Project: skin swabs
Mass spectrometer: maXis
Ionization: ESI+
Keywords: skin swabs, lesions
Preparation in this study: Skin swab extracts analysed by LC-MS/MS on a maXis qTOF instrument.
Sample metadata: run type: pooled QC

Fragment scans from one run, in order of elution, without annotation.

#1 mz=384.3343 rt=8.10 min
- VS (>50%): 127.1121, 213.1479, 222.2313, 228.1212, 314.1685, 323.8446, 382.2901, 382.3361
- S (15-50%): 266.2677, 321.1744, 321.9809, 322.8506, 341.3166

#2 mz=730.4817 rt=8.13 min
- VS (>50%): 730.4766
- S (15-50%): 728.0044
- M (4-15%): 133.0877, 728.5015
- W (<4%): 89.0635, 103.0794, 125.1298, 162.1046, 177.1133, 210.1256, 221.1384, 289.1659, 333.1848, 375.1931, 421.2481, 538.6707, 707.5070, 708.9594, 719.4837, 719.9877, 727.0123, 728.5637

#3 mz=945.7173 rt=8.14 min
- VS (>50%): 173.1544
- S (15-50%): 115.1113, 117.0909, 231.1952, 730.5021
- M (4-15%): 116.1181, 174.1545, 249.2066, 347.2839, 406.3371, 463.3705, 465.3346, 686.4551, 708.4826, 710.4548, 716.9423, 778.5655, 823.8965, 838.4275, 838.6992, 919.3547, 945.7112

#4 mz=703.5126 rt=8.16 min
- VS (>50%): 703.5045
- S (15-50%): 133.0866, 177.1118, 377.2134, 698.0046, 698.4705, 699.9881, 700.4708
- M (4-15%): 89.0694, 157.0875, 253.2972, 254.3020, 256.8232, 302.1108, 421.2480, 477.2740, 527.3832, 571.3328, 664.9677, 695.0262, 699.0034, 700.9730

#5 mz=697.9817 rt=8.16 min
- VS (>50%): 89.0658, 117.0982, 341.3437, 377.2182, 380.3009, 395.2782, 694.6083, 694.9545, 695.4232
- S (15-50%): 206.8979, 210.1153, 284.1538, 334.2355, 471.3295, 483.3939, 664.4257, 664.9394, 665.9241, 676.6090, 677.5970, 694.4915, 695.4545

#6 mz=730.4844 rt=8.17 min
- VS (>50%): 176.1380, 297.3112, 400.2808, 686.9426, 687.4653, 700.0035, 727.5087, 728.5160
- S (15-50%): 111.1193, 129.0931, 224.1278, 233.1736, 252.1332, 438.0909, 583.4910, 593.9119, 631.3789, 634.8668, 664.4357, 686.4463, 687.9532, 712.5569

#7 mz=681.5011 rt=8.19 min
- VS (>50%): 89.0628, 99.1195, 117.0960, 145.0778, 287.1435, 313.1988, 341.3457, 353.2982, 619.4202, 673.4954, 675.4606, 679.4761, 681.4979
- S (15-50%): 118.1018, 221.1354, 297.3261, 303.1327, 620.4113, 662.8977, 663.7488, 678.7687, 679.0104

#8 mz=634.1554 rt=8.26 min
- VS (>50%): 634.1498
- S (15-50%): 285.0517, 372.1001
- M (4-15%): 164.9904, 223.0630, 227.8786, 229.0141, 243.1505, 299.0688, 345.0078, 356.0760, 373.0956, 402.7978, 448.1497, 477.2887, 517.3201, 576.3574, 576.3854, 576.8877, 598.3981, 599.4003, 631.4832

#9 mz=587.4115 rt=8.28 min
- VS (>50%): 133.0853, 554.8736, 584.3740, 584.8728, 585.3763
- S (15-50%): 89.0632, 147.1037, 179.1335, 193.1226, 207.1049, 221.1408, 228.1172, 297.3239, 331.7331, 346.3092, 438.9546, 461.2632, 471.0023, 481.2511, 556.3610, 569.3071, 585.8758

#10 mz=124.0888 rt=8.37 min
- VS (>50%): 124.0866
- M (4-15%): 123.0907, 123.9613, 124.0379

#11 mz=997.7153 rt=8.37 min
- VS (>50%): 205.1348, 241.1959, 283.0330, 424.3150, 509.0177, 807.9675, 810.1169, 904.5490, 910.6531, 995.7007, 995.7371
- S (15-50%): 312.7794, 376.7241, 421.2479, 430.7531, 553.4090, 657.6013, 909.6447, 911.6212, 956.2405, 978.7318, 993.7524

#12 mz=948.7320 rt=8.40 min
- VS (>50%): 113.1342, 133.0958, 141.1612, 177.1015, 765.0411, 777.5630, 865.6105, 866.6462, 904.2960
- S (15-50%): 133.0784, 214.0924, 225.0258, 234.1158, 256.8300, 275.9960, 873.4999, 881.4680, 887.3928, 887.6347, 887.6805, 931.6559, 946.4471

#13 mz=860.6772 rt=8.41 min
- VS (>50%): 860.6720
- M (4-15%): 133.0899, 177.1154, 297.2929, 843.6378
- W (<4%): 89.0535, 143.0968, 161.1059, 185.1622, 191.1668, 254.3026, 256.8280, 335.0264, 339.2342, 349.9944, 385.3394, 591.3719, 843.5770, 844.6075, 844.6514, 844.9056, 845.6561

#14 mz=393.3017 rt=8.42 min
- VS (>50%): 149.0258, 393.2965
- M (4-15%): 99.1095, 113.1454, 113.1551, 124.0845, 134.9532, 138.9099, 148.9940, 167.0101, 167.0347, 168.0231, 279.1550, 298.3484, 299.0915, 373.3017
- W (<4%): 157.1485

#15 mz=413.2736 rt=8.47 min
- VS (>50%): 101.0731, 253.9649, 257.9862, 311.0899, 354.9696, 370.0544, 376.1555, 397.3528
- S (15-50%): 162.0366, 395.3456

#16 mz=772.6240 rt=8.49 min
- VS (>50%): 772.6201
- M (4-15%): 86.1051, 107.9695, 112.1190, 127.1520, 133.0909, 173.1668, 175.1375, 180.8411, 222.1343, 254.8210, 287.1520, 371.2240, 407.2167, 449.0132, 455.7812, 513.8329, 711.5296, 755.5862, 770.3599, 770.5189, 770.7582

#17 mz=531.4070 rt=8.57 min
- VS (>50%): 115.1136, 117.0935, 175.1368, 215.1668, 233.1933, 291.2102
- S (15-50%): 116.1169, 165.1114, 166.1026, 169.1917, 173.1620, 199.1408, 233.1522, 267.0695, 268.8250, 324.8581, 330.9307, 364.1347, 367.2736, 398.8539, 492.8136, 529.4210

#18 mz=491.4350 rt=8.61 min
- VS (>50%): 98.9872, 133.0858, 179.0016, 198.8597, 203.1038, 228.1248, 271.2420, 276.7961, 316.1810, 341.3400, 355.2181, 414.2948, 444.9450, 447.3929
- S (15-50%): 205.0636, 256.8206, 286.0808, 295.1507, 407.3028, 448.4078, 488.4384, 489.4140

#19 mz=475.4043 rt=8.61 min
- VS (>50%): 121.0138, 475.4041
- S (15-50%): 98.9863, 137.0081, 178.9998, 199.1325, 210.9931, 217.1579, 221.0972, 239.0986, 239.1173, 240.1081, 246.1277, 267.2530, 345.3361, 357.1517, 391.3228, 432.3547, 433.3152, 434.2938, 439.3376, 457.3756

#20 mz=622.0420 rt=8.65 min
- VS (>50%): 225.9225, 228.1039, 249.9930, 267.9398, 287.9344, 311.9531, 330.0333, 331.9544, 333.9461, 389.2901, 413.9638, 476.0122, 478.3623
- S (15-50%): 213.9073, 254.9198, 302.1011, 310.9260, 330.9440, 391.9565, 455.9890, 539.9753, 607.4028

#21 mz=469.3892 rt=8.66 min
- VS (>50%): 467.5364
- S (15-50%): 155.1439, 241.1926, 242.2831, 244.0787, 253.1102, 291.8926, 397.2988, 412.0940, 429.9126, 454.1384, 466.5320, 467.4516, 467.5052
- M (4-15%): 228.1124, 467.0309

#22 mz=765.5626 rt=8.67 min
- VS (>50%): 711.1299, 762.5754, 763.4239
- S (15-50%): 175.1367, 191.1270, 194.9955, 250.2569, 256.1285, 271.1541, 275.1227, 295.1188, 445.2849, 503.8659, 587.3730, 640.4023, 643.4758, 709.1672, 710.4656, 737.5199, 761.5571, 761.5988, 763.5954

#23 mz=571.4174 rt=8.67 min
- VS (>50%): 115.1102, 173.1545, 231.1917
- S (15-50%): 81.0301, 82.0737, 97.0650, 117.0921, 175.1253, 228.1149, 233.1664, 243.1737, 272.2009, 314.2054, 347.2690, 348.2837, 369.2610, 405.3332, 429.2771, 445.3142, 446.2717, 486.3572, 548.4108

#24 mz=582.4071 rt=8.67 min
- VS (>50%): 582.4014
- M (4-15%): 115.1090, 173.1547, 579.9260
- W (<4%): 117.0808, 133.0968, 185.1374, 243.1653, 256.1195, 272.1915, 277.1757, 282.2709, 290.0989, 404.7252, 457.3097, 467.9651, 504.3608, 547.0165, 561.4077, 571.3863, 571.9025, 579.8711

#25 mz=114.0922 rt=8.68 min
- VS (>50%): 114.0906
- M (4-15%): 113.0691, 114.1266
- W (<4%): 114.3860

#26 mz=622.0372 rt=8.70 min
- VS (>50%): 622.0359
- S (15-50%): 540.0154
- M (4-15%): 82.9471, 131.0983, 211.9181, 228.9199, 229.9240, 240.2170, 262.9067, 287.9170, 295.3182, 327.9610, 329.9503, 331.9591, 393.1855, 415.9928, 441.0067, 450.4523, 496.1956, 580.0754, 619.4553, 620.4125

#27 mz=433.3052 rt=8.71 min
- VS (>50%): 164.9858, 197.0091, 228.1153
- S (15-50%): 179.0086, 181.9844, 195.9986, 196.9677, 200.9908, 210.9940, 213.9717, 220.0272, 228.9975, 251.0779, 265.0761, 269.0929, 290.1118, 297.1825, 298.1049, 352.1920, 369.2867, 415.3174, 415.3660

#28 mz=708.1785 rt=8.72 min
- VS (>50%): 708.1761
- S (15-50%): 103.0783, 223.0655, 282.0492
- M (4-15%): 117.0946, 167.1498, 208.0341, 225.0692, 267.0091, 299.3073, 311.2910, 315.1066, 338.1030, 359.1449, 366.1325, 373.0948, 432.0993, 446.1208, 473.3770, 491.7953, 579.9648, 706.5004

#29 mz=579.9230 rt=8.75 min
- VS (>50%): 115.1127, 224.9897, 360.3340, 371.2446, 442.2800, 563.3940
- S (15-50%): 85.0952, 126.0923, 157.1234, 228.1184, 228.1725, 231.2232, 238.8580, 239.0139, 301.7159, 313.2112, 330.2379, 436.8985, 447.2976, 461.2466, 485.3398, 559.4838

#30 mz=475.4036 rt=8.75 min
- VS (>50%): 475.4003
- S (15-50%): 82.9471, 121.0175, 138.0086, 139.0071, 140.1138, 153.0035, 178.9962, 194.0265, 204.0602, 221.1115, 223.1238, 223.8874, 306.8139, 346.9443, 401.2946, 433.3044, 437.0547, 473.2682, 473.3140
- M (4-15%): 205.1118, 224.1198

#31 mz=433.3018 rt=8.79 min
- VS (>50%): 98.9872, 124.1092, 150.0295, 179.0006, 180.9754, 180.9962, 197.0108, 198.0134, 206.0036, 214.9800, 227.1293, 228.1257, 231.0595, 231.2102, 238.7979, 264.0970, 281.1022, 315.1919, 318.9250, 391.2543, 431.2505
- S (15-50%): 229.0091

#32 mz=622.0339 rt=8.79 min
- VS (>50%): 622.0302
- M (4-15%): 85.0640, 118.0962, 133.0891, 219.1721, 224.0600, 228.1225, 246.9164, 267.9358, 269.9289, 281.2881, 288.9322, 329.9615, 351.9568, 384.2743, 393.9820, 455.9858, 507.8865, 539.9970, 559.5179, 600.4453, 602.0090

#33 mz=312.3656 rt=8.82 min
- VS (>50%): 312.3614
- M (4-15%): 168.0386, 183.2006, 228.1250, 252.9665, 310.2952
- W (<4%): 230.9926

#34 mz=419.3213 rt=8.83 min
- VS (>50%): 127.1509, 149.0245
- S (15-50%): 85.1016, 150.0317, 190.0536, 276.1667, 403.0075
- M (4-15%): 149.1232, 220.0273, 362.1004, 370.8887, 378.9988, 416.7748
- W (<4%): 149.0653

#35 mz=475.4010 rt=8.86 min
- VS (>50%): 121.0110, 197.0134, 475.4076
- S (15-50%): 122.0144, 137.0101, 162.0381, 178.0313, 198.0139, 223.1253, 236.0218, 249.0850, 277.2702, 288.0331, 292.0798, 306.9497, 391.3026, 412.3607, 416.3060, 432.3032, 433.2987, 434.2982, 473.3445

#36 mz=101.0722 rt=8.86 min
- VS (>50%): 101.0686
- M (4-15%): 82.9391
- W (<4%): 74.9909

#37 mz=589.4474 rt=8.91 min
- VS (>50%): 115.1123, 117.0904, 173.1561, 175.1351, 233.1749
- S (15-50%): 115.0761, 116.1178, 231.1979, 234.1828, 291.2186, 293.2312, 587.5591
- M (4-15%): 85.1030, 99.0815, 101.0984, 113.0709, 157.1217, 175.1603, 228.1128, 234.2101, 407.3041, 426.3118

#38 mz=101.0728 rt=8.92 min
- VS (>50%): 101.0734
- W (<4%): 78.8805

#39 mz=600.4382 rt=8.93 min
- VS (>50%): 115.1111, 173.1510
- S (15-50%): 81.0307, 116.1124, 124.0845, 214.1574, 228.1202, 231.1958, 243.1765, 272.6958, 347.2783, 429.2767
- M (4-15%): 118.0915, 175.1357, 232.2039, 233.1779, 272.2022, 289.2311, 307.2316, 369.2651, 430.2797, 545.3670

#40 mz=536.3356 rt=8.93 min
- VS (>50%): 282.2745
- S (15-50%): 281.2917, 283.2800, 299.2939, 365.1595, 421.2201, 477.2888
- M (4-15%): 81.0282, 117.0873, 153.0727, 197.9660, 254.0316, 255.2600, 266.9915, 272.1149, 281.3429, 300.3198, 309.1029, 371.1029, 518.3000, 519.5742, 534.6025

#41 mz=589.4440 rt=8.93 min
- VS (>50%): 115.1154, 117.0901, 173.1503, 175.1337, 233.1666
- S (15-50%): 97.0580, 101.1014, 107.9683, 113.1250, 116.1113, 176.1349, 228.9118, 231.2051, 234.0675, 291.2082, 292.2084, 329.9517, 349.2569, 368.2677, 408.2990, 587.5428
- M (4-15%): 232.2001

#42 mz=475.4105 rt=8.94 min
- VS (>50%): 138.0071, 172.1088, 189.9726, 212.0398, 228.1211, 309.1084, 407.3100, 421.2287, 435.2899, 473.3595, 475.4094
- S (15-50%): 154.0044, 206.1133, 229.1218, 268.7678, 271.0852, 279.1877, 365.1655, 458.3961, 460.0485

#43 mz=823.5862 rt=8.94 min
- VS (>50%): 823.5961
- M (4-15%): 215.0613, 228.1128, 303.2335, 348.1694, 481.3632, 578.0112, 602.4738, 622.2862, 707.1927, 723.4571, 739.4764, 803.2056, 819.6147, 820.6129, 821.5699
- W (<4%): 619.4663, 737.4771, 738.3947, 738.4848, 818.1393, 820.6749

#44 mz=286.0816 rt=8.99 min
- VS (>50%): 228.1206
- S (15-50%): 137.0972, 229.1314
- M (4-15%): 214.0952, 221.2275, 284.3037, 284.3286
- W (<4%): 80.9598, 281.1863

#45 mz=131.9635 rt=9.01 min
- VS (>50%): 121.9660, 131.9604

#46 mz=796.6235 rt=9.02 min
- VS (>50%): 227.2023
- S (15-50%): 228.2042
- W (<4%): 149.0770, 177.1338, 219.1243, 229.2058, 231.1591, 264.1545, 300.0588, 303.1562, 341.1392, 348.0701, 360.2784, 379.3302, 383.8168, 488.3822, 566.3240, 569.4686, 601.4179, 607.4240, 657.4799, 775.7618

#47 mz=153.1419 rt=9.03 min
- VS (>50%): 111.0945
- S (15-50%): 113.8804, 125.8915

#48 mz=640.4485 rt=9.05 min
- VS (>50%): 640.4430
- M (4-15%): 637.9666, 638.4748
- W (<4%): 101.0972, 116.1155, 137.0103, 139.0747, 165.9282, 173.1555, 175.1293, 176.1405, 206.1401, 213.1421, 214.1605, 233.1783, 243.1708, 255.1618, 272.1984, 372.2488, 448.2968, 475.3254, 531.6265

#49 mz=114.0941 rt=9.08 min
- VS (>50%): 114.0915
- S (15-50%): 79.0529

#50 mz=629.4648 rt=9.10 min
- VS (>50%): 173.1534
- S (15-50%): 81.0319, 115.1136, 117.0892, 159.1368, 214.1528, 231.1984, 233.1769, 243.1747, 330.7418, 347.2772, 445.3184, 627.4758
- M (4-15%): 115.0765, 116.1152, 174.1608, 175.1348, 255.1519, 272.1908, 289.2291, 369.2603, 429.2746

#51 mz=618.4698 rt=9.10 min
- VS (>50%): 117.0895
- S (15-50%): 115.0751, 115.1091, 173.1531, 175.1328, 233.1697, 291.2118
- M (4-15%): 97.0991, 174.1485, 189.1413, 193.9681, 204.1499, 228.9018, 245.9385, 249.1137, 289.9535, 433.9782, 539.9839, 557.4542, 558.3547, 563.4335, 599.5377

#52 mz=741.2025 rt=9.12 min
- VS (>50%): 281.0510, 299.0623, 503.1083, 504.1094
- S (15-50%): 149.0465, 240.0960, 300.0645, 301.0619, 326.9633, 341.0211, 355.0678, 356.0720, 359.0324, 429.0933, 430.0917
- M (4-15%): 221.0871, 239.0930, 248.9889, 282.0530, 322.0876, 415.0326, 505.1317

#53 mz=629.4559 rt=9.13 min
- VS (>50%): 115.1120, 173.1540, 175.1392, 627.4879
- S (15-50%): 81.0375, 101.1010, 117.0904, 159.1213, 173.1825, 214.1529, 231.1956, 233.1778, 243.1750, 244.1882, 289.2273, 301.1711, 307.2443, 347.2818, 485.3457, 503.3594, 545.3622, 601.4346

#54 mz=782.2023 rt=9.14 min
- VS (>50%): 782.1922
- S (15-50%): 99.0818, 209.0337, 230.1261, 255.0441, 267.0047, 267.9131, 341.0189, 352.1715, 357.0486, 358.0866, 429.0868, 562.9510, 640.9421, 693.9933, 717.4803, 729.3206, 747.4310, 757.3492, 778.4327, 778.5531
- M (4-15%): 374.0992

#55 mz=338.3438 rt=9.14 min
- VS (>50%): 109.0979, 125.0942, 140.1096, 225.2175, 263.0607, 303.3055, 319.1906, 321.3083
- S (15-50%): 135.9781, 139.1437, 299.1570, 322.3121

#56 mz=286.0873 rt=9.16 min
- VS (>50%): 228.1201
- S (15-50%): 240.1314
- M (4-15%): 90.9796, 103.0702, 226.1103, 229.1228, 229.1472, 261.8988, 268.2255, 270.0397, 284.2891, 284.3239
- W (<4%): 183.1522

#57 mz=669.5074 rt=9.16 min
- VS (>50%): 101.0982, 115.1135, 227.2055, 431.0865, 432.0832, 640.4551, 643.5876
- S (15-50%): 157.0404, 207.0317, 235.1783, 281.0547, 286.0025, 355.2390, 413.2812, 480.2028, 510.9990, 553.4255, 603.3954, 635.1238, 644.6014, 663.8019, 666.9819

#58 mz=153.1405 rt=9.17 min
- VS (>50%): 153.1380
- M (4-15%): 81.0488

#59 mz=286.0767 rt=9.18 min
- VS (>50%): 228.1180
- S (15-50%): 110.0784, 268.0997, 286.0786
- M (4-15%): 231.2542, 250.9655, 266.0169, 284.2874, 284.3151

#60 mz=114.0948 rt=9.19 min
- VS (>50%): 114.0916
- W (<4%): 101.5185

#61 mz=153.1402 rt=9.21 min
- VS (>50%): 153.1392
- S (15-50%): 96.0819

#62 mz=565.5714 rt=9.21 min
- VS (>50%): 212.1609, 228.1355, 309.2869, 309.3424, 310.3116
- S (15-50%): 179.1909, 205.0772, 248.1556, 282.2858, 298.3492, 299.3114, 311.3284, 313.1790, 323.6823, 343.2077, 359.2474, 360.0200, 487.3198, 511.2932, 522.3871, 546.5062, 549.2371

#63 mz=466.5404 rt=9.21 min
- VS (>50%): 466.5340
- M (4-15%): 151.0490, 177.0158, 208.8932, 214.2536, 259.2514, 274.9893, 281.1738, 308.0829, 313.2888, 419.1446, 431.9642, 464.2958, 464.3105, 464.5164
- W (<4%): 151.1832
